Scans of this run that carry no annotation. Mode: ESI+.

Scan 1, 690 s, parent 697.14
81.15 18
95.18 20
109.21 18
121.22 13
123.24 13
145.19 12
163.22 12
245.38 18
245.47 56
246.47 12
263.50 100
264.50 22
311.57 16
337.61 44
338.61 13
355.64 25
481.83 12
534.95 20

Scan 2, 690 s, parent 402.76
124.16 7
173.55 8
283.54 100
284.55 17
361.59 7
384.74 4
402.70 5
402.73 5
402.76 34

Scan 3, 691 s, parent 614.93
81.15 10
109.21 7
121.22 9
123.24 9
141.27 14
169.33 18
173.54 45
183.32 75
184.32 42
251.49 29
252.49 36
279.51 17
280.51 17
353.62 67
354.62 94
355.63 21
580.86 100
581.86 46

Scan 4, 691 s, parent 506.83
81.15 25
95.18 34
109.21 20
121.22 19
123.24 14
133.23 12
135.25 16
151.30 12
161.29 14
173.55 13
217.41 90
218.41 15
235.44 100
236.44 18
309.55 30
327.58 24
506.78 5
506.85 5

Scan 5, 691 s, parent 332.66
91.14 39
92.15 2
95.18 2
121.22 2
149.21 2
165.22 20
173.54 4
173.55 3
205.36 2
240.51 28
251.30 2
291.48 2
332.59 3
332.66 100

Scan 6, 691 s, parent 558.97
89.15 21
133.22 19
173.54 29
177.29 5
217.31 5
218.34 7
220.29 8
234.36 4
262.38 100
263.38 16
541.93 11
542.94 7
558.91 93
558.97 6

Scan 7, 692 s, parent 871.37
95.18 8
109.21 13
155.26 21
173.29 16
173.54 69
257.39 10
259.41 8
275.42 60
276.43 18
311.57 100
312.57 24
313.58 24
327.58 11
493.84 11
494.85 10
511.87 77
512.87 54
601.02 7

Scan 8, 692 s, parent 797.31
146.85 12
173.54 13
175.70 11
192.36 12
233.49 13
284.25 13
299.45 19
311.57 30
313.58 44
439.78 33
467.37 14
537.91 14
619.09 21
635.09 19
636.10 100
637.11 69
746.03 12
784.10 14

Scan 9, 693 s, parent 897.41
163.27 11
173.27 13
173.54 100
191.30 10
265.41 22
266.41 7
283.43 49
284.44 15
288.54 7
301.46 18
302.47 8
311.57 47
312.57 16
519.88 28
520.89 24
537.91 67
538.92 54
612.03 8

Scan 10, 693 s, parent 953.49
107.92 7
137.74 8
142.44 7
148.21 8
173.53 33
173.55 100
173.55 14
197.94 8
201.74 9
217.84 8
239.40 9
296.05 9
311.57 24
323.97 11
347.29 10
557.94 11
576.97 18
684.24 11

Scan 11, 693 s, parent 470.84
71.16 27
85.19 19
89.15 100
117.21 10
130.22 12
133.22 77
167.27 10
170.29 11
173.54 24
173.55 29
177.29 21
215.41 19
259.48 13
327.53 20
453.79 97
454.80 19
470.75 9
470.84 16

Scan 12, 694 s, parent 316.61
69.14 1
79.21 1
81.15 2
95.18 2
143.21 1
162.29 2
173.54 2
173.55 3
197.18 1
203.38 2
249.43 2
256.42 1
267.46 10
268.46 2
309.94 1
316.54 2
316.61 100
316.64 2

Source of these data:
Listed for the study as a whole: Synechococcus, environmental samples
MS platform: Orbitrap ID-X
Extract: PPL solid-phase extraction
Material: algal extract
Method: Orbitrap ID-X, positive mode, MS2
Data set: DOM Interlab-LCMS 2021 - lab13
